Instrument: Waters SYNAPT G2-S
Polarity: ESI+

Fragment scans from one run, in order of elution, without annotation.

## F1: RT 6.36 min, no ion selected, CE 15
72.9371   132
89.0594   161
91.0546   118
105.0695   88
129.0695   131
131.0858   105
133.0859   211
140.0681   110
141.0699   98
143.0853   109
157.0649   88
157.1009   108
167.0856   161
183.1176   106
185.0950   337
201.0461   568
201.1281   101
202.0484   91
219.0567   127
229.1397   170
273.1691   98
279.0922   596
280.0956   121
281.1888   160
299.1994   325
317.2097   331
375.2134   507
376.2174   148
389.1385   270
391.1788   111
495.2773   336
613.3365   191
657.3646   999
658.3716   264
673.3383   246
717.3818   181

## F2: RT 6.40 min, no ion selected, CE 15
89.0599   204
105.0697   123
117.0693   125
129.0699   230
133.0858   225
140.0677   114
141.0693   153
143.0860   127
155.0862   124
157.1020   148
167.0857   216
169.1024   114
183.1176   202
185.0961   496
201.0455   480
201.1265   133
203.1057   121
219.0563   184
229.1404   318
273.1663   233
279.0927   694
281.0847   110
281.1888   243
299.2000   526
317.2111   426
375.2121   721
376.2166   123
389.1406   354
390.1407   131
407.1478   191
613.3325   156
657.3644   999
658.3661   250
673.3380   326
717.3889   119
761.4115   111

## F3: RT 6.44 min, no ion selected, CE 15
72.9372   204
89.0598   433
91.0539   263
105.0701   180
113.9639   189
129.0699   295
133.0856   375
140.0684   207
143.0847   188
155.0852   196
167.0854   188
169.1015   184
183.1168   255
185.0958   764
201.0462   757
201.1271   252
219.0565   217
229.1404   313
271.2057   186
279.0925   926
281.1891   457
299.1998   699
300.2027   188
317.2113   666
375.2124   987
376.2168   259
389.1388   783
391.1800   187
407.1490   225
539.3029   802
540.3076   256
569.3121   184
657.3635   369
701.3912   999
702.3965   383
717.3655   450

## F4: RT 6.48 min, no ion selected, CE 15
89.0593   223
91.0545   266
117.0696   184
129.0694   282
131.0849   238
133.0856   246
140.0686   167
141.0698   157
143.0854   180
155.0865   199
157.1017   288
167.0858   264
169.1013   180
183.1171   292
185.0961   738
201.0464   701
201.1273   207
203.1063   163
229.1409   286
279.0926   952
281.1896   352
299.1990   662
300.2036   158
317.2100   569
375.2137   999
376.2175   207
389.1391   539
390.1386   161
391.1772   179
407.1497   240
539.3017   541
657.3640   186
701.3920   720
702.3920   269
717.3542   179
717.3676   239

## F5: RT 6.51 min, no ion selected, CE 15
89.0598   228
91.0545   231
105.0700   275
117.0705   152
128.0621   159
129.0699   300
131.0860   193
133.0867   238
141.0706   162
143.0854   170
147.0806   148
155.0855   269
157.1008   261
167.0848   263
183.1158   185
185.0963   651
201.0456   638
201.1272   257
203.1061   152
215.1414   167
219.0574   192
279.0932   723
281.1901   368
299.1989   644
317.2103   693
375.2131   999
376.2165   207
389.1395   712
390.1434   173
391.1786   179
407.1519   246
583.3286   262
701.3923   268
745.4160   730
746.4182   318
761.3869   330

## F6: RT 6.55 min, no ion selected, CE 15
89.0595   254
91.0541   221
105.0696   247
117.0693   219
119.0856   202
129.0699   203
131.0854   176
133.0645   152
133.0861   211
141.0697   243
143.0852   216
155.0855   263
157.1005   180
167.0855   216
169.1006   187
183.1163   169
185.0959   728
201.0458   548
201.1273   200
215.1427   180
253.1955   146
271.2048   162
279.0928   600
281.1895   413
299.1992   645
300.2031   182
317.2108   629
375.2132   999
376.2158   182
389.1396   638
407.1510   221
583.3288   645
584.3311   165
745.4152   481
761.3892   151
805.4200   149

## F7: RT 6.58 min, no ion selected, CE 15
89.0592   185
91.0542   224
105.0701   157
117.0701   147
129.0700   345
131.0851   204
133.0857   217
141.0700   234
143.0856   214
145.0644   144
155.0854   247
157.1010   202
167.0858   211
169.1018   175
173.0963   156
183.1163   287
185.0958   756
201.0463   460
201.1266   177
253.1950   151
271.2047   151
279.0922   547
281.1892   350
299.1996   670
317.2101   778
375.2135   999
376.2136   171
389.1396   700
390.1432   181
391.1782   219
407.1502   283
583.3264   191
627.3530   202
789.4430   481
790.4527   170
805.4249   141

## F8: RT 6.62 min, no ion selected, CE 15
89.0595   209
91.0541   221
105.0694   193
129.0698   289
131.0858   178
133.0859   209
141.0702   235
143.0853   202
155.0855   242
157.1012   181
167.0856   247
169.1008   208
183.1174   202
185.0958   736
201.0460   435
201.1263   221
203.1062   172
215.1425   199
279.0927   480
281.0838   161
281.1891   354
299.1995   629
300.2029   209
317.2103   681
318.2131   167
375.2126   999
376.2169   262
389.1389   719
391.1785   181
407.1504   296
428.2294   158
627.3539   470
643.3275   171
833.4700   375
834.4722   167
849.4438   206

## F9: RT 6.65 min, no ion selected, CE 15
89.0597   183
91.0541   164
105.0701   165
117.0704   147
129.0699   245
131.0857   173
133.0864   155
141.0697   171
143.0859   188
155.0855   215
157.1012   198
159.0802   142
167.0855   238
169.1011   147
173.0969   132
183.1165   191
185.0960   576
201.0461   308
201.1270   210
215.1432   143
279.0931   387
281.1898   328
299.1998   708
317.2103   608
318.2130   131
375.2130   999
376.2177   204
389.1399   670
390.1425   164
391.1780   140
407.1499   272
450.2396   162
627.3536   152
671.3799   227
687.3542   133
877.4934   305

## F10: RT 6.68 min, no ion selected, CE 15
89.0599   164
91.0543   145
105.0702   136
117.0701   157
119.0855   124
129.0697   196
131.0862   167
133.0857   145
141.0698   147
143.0857   170
145.1013   113
155.0852   181
157.1012   174
167.0854   210
169.1006   135
183.1166   196
185.0957   615
201.0460   246
201.1268   169
253.1952   117
279.0929   294
281.1888   305
299.1998   627
300.2035   126
317.2100   600
318.2129   127
375.2131   999
376.2163   198
389.1396   562
390.1424   161
391.1795   147
407.1507   161
472.2554   150
671.3807   211
877.4944   154
921.5226   179

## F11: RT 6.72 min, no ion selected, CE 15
89.0596   156
91.0545   168
105.0702   152
117.0701   157
119.0856   129
129.0693   237
131.0852   159
133.0856   158
141.0698   153
143.0855   150
155.0854   184
157.1011   158
159.0804   123
167.0854   235
169.1008   162
183.1166   170
185.0960   614
201.0458   236
201.1271   199
215.1425   138
253.1944   131
271.2045   124
279.0922   285
281.1896   336
299.1996   659
317.2098   645
373.1673   137
375.2131   999
376.2160   215
377.1885   131
389.1394   688
390.1429   175
391.1797   163
407.1497   281
494.2689   137
715.4065   208

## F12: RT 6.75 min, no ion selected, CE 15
91.0540   145
105.0698   145
117.0701   131
119.0861   105
129.0697   181
131.0859   168
141.0700   117
143.0853   147
155.0855   205
157.1012   144
167.0854   196
169.1012   143
173.0963   116
173.1324   104
183.1163   197
185.0958   611
201.0464   202
201.1273   195
203.1058   120
215.1426   132
263.1787   107
271.2042   106
279.0925   257
281.1896   340
299.1995   556
300.2030   126
317.2101   545
318.2135   129
371.1293   113
375.2130   999
376.2165   213
389.1401   586
390.1425   152
391.1783   152
407.1501   226
759.4321   125

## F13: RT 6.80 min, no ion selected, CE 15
91.0544   143
105.0699   131
117.0698   131
119.0854   101
129.0697   174
131.0858   160
141.0693   139
143.0855   138
155.0856   204
157.1011   138
159.0806   103
167.0856   164
169.1009   142
183.1166   199
185.0957   595
192.9943   92
201.0456   168
201.1274   157
203.1068   101
215.1430   117
263.0723   101
271.2051   122
279.0922   242
281.1895   296
299.1994   592
300.2033   122
317.2102   558
318.2137   100
373.1683   108
375.2128   999
376.2159   198
389.1394   644
390.1433   158
391.1778   141
407.1491   248
803.4593   94

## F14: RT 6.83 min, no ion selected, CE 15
91.0541   131
105.0697   133
117.0699   117
119.0855   89
129.0698   162
131.0854   135
141.0697   122
143.0852   112
155.0856   174
157.1012   147
167.0855   164
169.1006   111
173.0961   88
183.1163   181
185.0958   544
201.0470   109
201.1272   164
203.1064   97
215.1428   114
253.1949   109
263.1782   93
271.2053   99
279.0923   166
281.1894   308
299.1995   521
300.2033   89
317.2106   507
318.2131   105
373.1676   117
375.2127   999
376.2167   192
389.1399   579
390.1442   168
391.1790   148
407.1497   199
693.3914   95

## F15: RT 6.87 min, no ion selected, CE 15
91.0541   116
105.0701   125
117.0696   98
129.0699   193
131.0859   113
141.0698   108
143.0852   136
155.0855   176
157.1010   120
159.0802   86
167.0850   157
169.1012   115
183.1168   158
185.0958   462
201.0461   92
201.1271   139
203.1066   117
215.1424   94
253.1953   105
263.0719   93
263.1787   87
271.2047   88
279.0930   102
281.1893   254
299.1995   534
300.2030   97
317.2099   474
318.2144   102
373.1676   100
375.2134   999
376.2165   178
389.1398   562
390.1427   143
391.1792   129
407.1492   198
693.3907   83

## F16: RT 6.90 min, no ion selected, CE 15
91.0543   141
105.0699   125
117.0698   98
119.0853   94
129.0698   165
131.0851   118
141.0697   117
143.0856   134
155.0855   162
157.1010   133
167.0857   173
169.1004   114
183.1165   174
185.0960   524
201.0460   96
201.1272   157
203.1067   122
215.1421   125
253.1943   95
263.1784   103
271.2051   91
279.0922   98
281.1892   271
299.1997   522
300.2029   112
317.2104   502
318.2137   94
373.1677   121
375.2130   999
376.2170   218
389.1396   616
390.1432   156
391.1794   133
407.1496   231
693.3913   103
722.3447   102

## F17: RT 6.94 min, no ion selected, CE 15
91.0543   132
105.0698   101
117.0698   99
119.0857   84
129.0696   180
131.0857   110
141.0702   116
143.0848   119
155.0855   150
157.1006   130
167.0853   156
169.1010   107
183.1165   172
185.0959   513
201.0464   85
201.1272   161
203.1062   99
215.1429   97
263.0733   89
271.2050   87
279.0923   91
281.1892   289
299.1999   501
300.2034   111
317.2103   475
318.2137   93
373.1667   109
375.2131   999
376.2161   206
389.1397   652
390.1440   161
391.1786   155
407.1494   229
693.3926   115
722.3467   102
802.3290   83

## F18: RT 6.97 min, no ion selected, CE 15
91.0543   116
105.0700   103
117.0697   88
119.0854   85
129.0696   149
131.0853   119
141.0700   116
143.0853   128
155.0853   155
157.1013   112
167.0856   153
169.1008   106
183.1167   149
185.0958   487
201.1264   125
203.1066   92
215.1423   98
253.1946   96
263.0730   86
271.2052   98
279.0923   78
281.1893   244
299.1998   466
300.2031   96
317.2101   471
318.2131   85
373.1673   105
375.2131   999
376.2162   207
389.1397   575
390.1437   153
391.1778   121
407.1495   230
693.3913   112
722.3440   100
802.3264   86

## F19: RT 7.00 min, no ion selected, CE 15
91.0543   109
105.0700   106
117.0697   82
129.0695   140
131.0855   113
141.0697   116
143.0853   118
155.0854   159
157.1010   121
159.0804   86
167.0853   154
169.1010   100
173.0961   80
183.1159   152
185.0956   495
201.1266   139
203.1062   90
215.1423   106
271.2048   83
281.1893   259
299.1996   483
300.2025   94
317.2102   483
318.2128   90
373.1678   103
375.2128   999
376.2156   222
389.1396   604
390.1432   176
391.1788   133
407.1499   205
409.1506   80
693.3922   108
722.3436   120
723.3477   85
802.3292   85

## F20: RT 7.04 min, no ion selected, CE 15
91.0544   102
105.0699   91
117.0699   94
129.0699   143
131.0852   114
141.0699   103
143.0853   111
155.0853   154
157.1011   108
167.0853   149
169.1008   102
183.1164   154
185.0958   484
201.1269   130
203.1063   95
203.1430   79
215.1423   94
253.1942   88
271.2050   87
281.1893   254
299.1997   488
300.2028   89
317.2102   455
318.2135   97
373.1678   105
375.2128   999
376.2158   193
379.1845   74
389.1399   624
390.1429   150
391.1779   148
407.1500   205
409.1501   86
693.3903   117
722.3448   145
802.3301   74

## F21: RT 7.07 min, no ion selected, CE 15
91.0542   107
105.0698   99
117.0697   87
119.0855   83
129.0697   142
131.0854   115
141.0696   106
143.0853   124
155.0853   143
157.1010   131
167.0852   157
169.1004   107
183.1167   154
185.0957   466
201.1271   139
203.1059   98
215.1427   105
253.1945   81
271.2047   92
281.1890   262
299.1997   506
300.2029   99
317.2103   481
318.2139   86
373.1672   101
375.2130   999
376.2164   192
389.1399   608
390.1435   177
391.1779   134
407.1497   234
409.1501   91
693.3912   131
722.3442   151
723.3508   91
802.3286   80

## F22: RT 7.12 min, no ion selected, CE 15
91.0542   99
105.0698   89
117.0698   86
119.0854   77
129.0697   146
131.0852   106
141.0696   98
143.0850   106
155.0854   123
157.1006   130
167.0851   147
169.1007   103
183.1163   147
185.0957   455
201.1268   127
203.1063   90
215.1423   96
253.1947   80
271.2049   84
281.1893   244
299.1997   490
300.2033   92
317.2102   464
318.2134   88
334.1216   75
373.1671   110
375.2130   999
376.2163   192
389.1394   681
390.1434   184
391.1781   144
407.1495   232
409.1506   92
693.3905   134
722.3448   153
723.3487   102

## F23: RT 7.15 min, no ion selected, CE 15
91.0542   105
105.0699   90
117.0697   86
129.0698   153
131.0854   112
141.0697   112
143.0854   122
155.0855   144
157.1008   114
167.0854   158
169.1008   96
183.1163   148
185.0956   505
201.1266   142
203.1060   96
215.1420   111
253.1943   92
271.2047   88
281.1889   265
299.1995   504
300.2026   101
317.2097   494
318.2135   103
373.1671   114
375.2125   999
376.2161   187
389.1397   667
390.1441   190
391.1784   152
407.1495   265
409.1504   94
693.3924   169
722.3445   195
723.3494   143
743.4006   87
759.3734   82

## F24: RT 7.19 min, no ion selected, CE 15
91.0542   95
105.0696   99
117.0697   102
119.0855   83
129.0695   147
131.0852   113
141.0695   104
143.0853   112
155.0853   155
157.1009   122
167.0854   156
169.1006   99
183.1166   165
185.0957   474
201.1268   142
203.1061   92
215.1420   106
253.1944   84
271.2049   94
281.1892   276
299.1996   521
300.2025   105
317.2100   499
318.2127   91
373.1676   122
375.2127   999
376.2160   201
389.1396   716
390.1436   202
391.1776   175
407.1499   260
409.1508   105
693.3909   182
722.3441   207
723.3486   143
743.4006   95

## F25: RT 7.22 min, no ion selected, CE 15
91.0543   96
105.0697   105
117.0699   99
129.0697   152
131.0852   118
141.0697   106
143.0852   119
155.0853   153
157.1007   129
167.0855   165
169.1006   111
183.1165   150
185.0957   517
201.1268   142
203.1064   95
215.1423   107
253.1941   94
271.2050   92
281.1891   275
299.1994   532
300.2030   104
317.2102   503
318.2140   101
373.1671   123
375.2125   999
376.2161   204
389.1394   728
390.1438   206
391.1776   175
407.1497   280
409.1502   107
693.3911   197
722.3445   268
723.3482   166
743.3995   111
759.3726   95

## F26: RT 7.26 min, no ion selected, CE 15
91.0542   106
105.0697   97
117.0696   92
129.0697   155
131.0852   110
141.0696   102
143.0853   113
155.0854   157
157.1008   117
167.0852   153
169.1006   103
183.1164   153
185.0957   496
201.1269   138
203.1063   98
215.1426   104
253.1944   88
271.2047   94
281.1893   281
299.1996   544
300.2029   104
317.2101   506
318.2135   96
373.1678   112
375.2129   999
376.2164   189
389.1395   719
390.1438   205
391.1777   173
407.1496   267
409.1505   120
693.3915   194
722.3447   252
723.3488   167
743.4012   108
759.3752   89

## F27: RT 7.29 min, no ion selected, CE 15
91.0542   101
117.0699   104
129.0694   154
131.0853   119
141.0697   109
143.0851   125
155.0851   158
157.1009   132
167.0852   164
169.1007   105
183.1163   166
185.0955   526
201.1266   146
215.1423   104
271.2050   103
281.1889   289
299.1993   552
300.2029   105
317.2101   533
318.2131   102
373.1674   127
375.2127   999
376.2161   204
388.1346   101
389.1393   761
390.1437   212
391.1777   172
407.1495   287
409.1508   125
693.3908   214
694.3945   94
722.3451   299
723.3482   193
741.3632   95
743.3996   128
759.3735   108

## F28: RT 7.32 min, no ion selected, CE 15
91.0542   105
105.0698   95
129.0697   154
131.0853   121
141.0697   112
143.0851   120
155.0853   154
157.1010   136
167.0852   165
169.1009   102
183.1166   167
185.0958   521
201.1266   152
203.1062   96
215.1425   106
271.2047   109
281.1892   286
299.1996   559
300.2028   108
317.2101   522
318.2131   95
334.1208   99
373.1671   120
375.2126   999
376.2162   187
388.1340   96
389.1394   764
390.1436   231
391.1779   180
407.1497   287
409.1505   130
693.3907   217
722.3447   306
723.3488   196
743.4004   126
759.3738   108

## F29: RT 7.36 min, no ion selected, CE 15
91.0540   107
105.0698   102
117.0696   104
129.0696   159
131.0854   120
141.0697   112
143.0853   126
155.0852   163
157.1009   126
167.0853   174
169.1008   119
183.1165   163
185.0957   533
201.1269   141
203.1062   97
215.1424   107
271.2050   108
281.1892   300
299.1997   586
300.2030   113
317.2101   543
318.2136   108
334.1216   101
373.1677   129
375.2128   999
376.2162   197
389.1396   819
390.1439   235
391.1779   195
407.1497   299
409.1512   135
693.3914   223
722.3446   329
723.3492   210
743.4012   133
759.3733   106

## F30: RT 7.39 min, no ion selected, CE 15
91.0542   113
117.0698   106
129.0697   170
131.0854   131
141.0697   121
143.0853   129
155.0854   163
157.1011   130
167.0853   176
169.1008   113
183.1166   172
185.0958   544
201.1269   152
215.1425   102
271.2052   112
281.1893   310
299.1997   585
300.2029   111
317.2102   562
318.2133   115
334.1217   105
373.1674   129
375.2129   999
376.2165   196
388.1343   103
389.1396   839
390.1441   259
391.1781   196
407.1498   315
409.1508   140
693.3920   235
694.3946   100
722.3449   356
723.3499   227
743.4011   144
759.3746   115

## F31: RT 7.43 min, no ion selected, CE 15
91.0541   106
105.0696   113
117.0697   104
129.0695   168
131.0853   118
141.0695   113
143.0851   124
155.0852   172
157.1008   135
167.0852   175
169.1006   120
183.1163   173
185.0957   567
201.1268   154
215.1423   111
281.1891   311
299.1998   587
300.2031   113
317.2101   562
318.2135   115
334.1213   110
373.1670   127
375.2128   999
376.2165   194
388.1344   104
389.1393   851
390.1439   245
391.1778   205
407.1496   308
409.1501   159
693.3911   252
694.3948   106
722.3449   366
723.3489   231
743.4006   151
759.3740   127

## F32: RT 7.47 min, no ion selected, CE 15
91.0540   114
105.0697   113
117.0697   110
129.0695   166
131.0853   137
141.0695   120
143.0850   139
155.0851   177
157.1008   145
167.0851   186
169.1006   120
183.1163   187
185.0956   595
201.1268   165
215.1422   115
271.2047   108
281.1890   324
299.1996   627
300.2028   124
317.2099   587
318.2133   115
334.1209   113
373.1669   133
375.2126   999
376.2163   193
388.1340   110
389.1391   859
390.1438   260
391.1776   209
407.1494   311
409.1500   155
693.3907   251
722.3444   407
723.3486   238
743.4000   165
759.3735   131

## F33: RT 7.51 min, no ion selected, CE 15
91.0541   120
105.0697   107
129.0696   183
131.0852   139
141.0698   132
143.0851   137
155.0853   190
157.1008   152
167.0851   192
169.1006   123
183.1164   187
185.0956   617
201.1266   172
203.1059   107
215.1423   122
271.2047   115
281.1888   342
299.1994   642
300.2027   126
317.2098   608
318.2133   115
334.1214   122
373.1670   135
375.2124   999
376.2160   201
389.1393   857
390.1436   263
391.1777   210
407.1497   318
409.1504   175
693.3910   253
694.3942   108
722.3441   428
723.3485   249
743.3994   182
759.3726   130

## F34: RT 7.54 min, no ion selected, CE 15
91.0541   115
105.0698   112
129.0696   182
131.0853   133
141.0694   125
143.0852   135
155.0851   185
157.1008   147
167.0852   186
169.1006   129
183.1164   188
185.0956   597
201.1269   162
215.1422   117
253.1943   105
271.2049   118
281.1890   351
299.1994   638
300.2030   121
317.2101   599
318.2136   112
334.1216   122
373.1673   130
375.2127   999
376.2162   190
388.1342   111
389.1391   842
390.1438   257
391.1778   214
407.1497   315
409.1503   171
693.3911   255
722.3442   426
723.3486   267
743.3999   177
759.3738   125

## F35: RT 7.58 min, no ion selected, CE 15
91.0541   122
105.0697   121
117.0696   114
129.0694   185
131.0852   133
141.0696   131
143.0852   141
155.0852   187
157.1007   161
167.0851   199
169.1004   128
183.1163   195
185.0955   616
201.1267   177
215.1421   125
271.2047   119
281.1888   347
299.1994   656
300.2029   125
317.2098   621
318.2133   119
334.1215   122
373.1671   142
375.2124   999
376.2163   188
388.1343   115
389.1393   863
390.1439   268
391.1776   212
407.1497   312
409.1501   176
693.3905   268
722.3443   433
723.3486   262
743.3997   186
759.3734   125

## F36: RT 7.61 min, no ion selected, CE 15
91.0540   112
105.0697   114
129.0695   183
131.0853   141
141.0696   131
143.0850   143
155.0851   190
157.1008   159
167.0850   200
169.1008   126
183.1164   198
185.0957   631
201.1267   176
203.1060   107
215.1423   118
271.2049   118
281.1889   340
299.1996   660
300.2028   129
317.2101   636
318.2134   121
334.1213   127
373.1671   135
375.2125   999
376.2159   199
388.1339   113
389.1393   855
390.1437   265
391.1778   220
407.1493   297
409.1502   176
693.3911   260
722.3443   432
723.3488   254
743.4006   178
759.3740   107

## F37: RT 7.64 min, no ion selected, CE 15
91.0540   121
105.0697   120
117.0697   110
129.0696   186
131.0853   143
141.0696   133
143.0852   148
155.0851   186
157.1007   155
167.0852   195
169.1007   130
183.1163   198
185.0955   639
201.1267   179
215.1423   120
271.2047   125
281.1890   346
299.1994   671
300.2028   129
317.2099   632
318.2133   122
334.1215   126
373.1673   135
375.2125   999
376.2161   193
388.1347   111
389.1394   832
390.1440   260
391.1778   224
407.1498   289
409.1505   176
693.3911   261
722.3448   453
723.3486   264
743.4002   180
759.3735   114

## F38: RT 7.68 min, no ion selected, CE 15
91.0541   117
105.0697   117
117.0697   114
129.0695   183
131.0854   143
141.0697   130
143.0850   145
155.0851   196
157.1009   163
167.0851   205
169.1007   128
183.1163   200
185.0957   653
201.1268   175
215.1421   117
253.1944   112
271.2050   125
281.1889   355
299.1995   672
300.2029   128
317.2100   633
318.2136   122
334.1214   123
373.1674   130
375.2126   999
376.2162   190
388.1346   115
389.1393   812
390.1443   254
391.1777   212
407.1497   284
409.1502   172
693.3904   254
722.3445   450
723.3490   258
743.4003   179

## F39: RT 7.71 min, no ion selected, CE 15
91.0541   120
105.0698   115
129.0695   189
131.0853   152
141.0696   135
143.0851   146
155.0852   190
157.1009   156
167.0852   212
169.1007   133
183.1165   203
185.0957   636
201.1268   179
215.1425   123
253.1945   111
271.2048   127
281.1891   353
299.1997   691
300.2031   132
317.2100   641
318.2134   126
334.1214   123
373.1673   135
375.2126   999
376.2162   203
388.1344   115
389.1395   793
390.1444   254
391.1779   219
407.1500   283
409.1506   178
693.3915   250
722.3447   468
723.3486   264
743.4006   186
759.3739   119

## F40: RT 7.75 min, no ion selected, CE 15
91.0541   112
105.0697   109
117.0696   110
129.0696   182
131.0854   141
141.0697   126
143.0851   138
155.0852   182
157.1009   155
167.0852   195
169.1008   123
183.1164   194
185.0957   622
201.1270   178
215.1426   119
253.1945   110
271.2051   125
281.1890   352
299.1998   660
300.2031   133
317.2101   630
318.2137   121
334.1214   122
373.1670   136
375.2129   999
376.2166   194
388.1344   109
389.1393   757
390.1442   251
391.1779   218
407.1498   267
409.1503   180
693.3914   250
722.3449   450
723.3492   257
743.4006   179
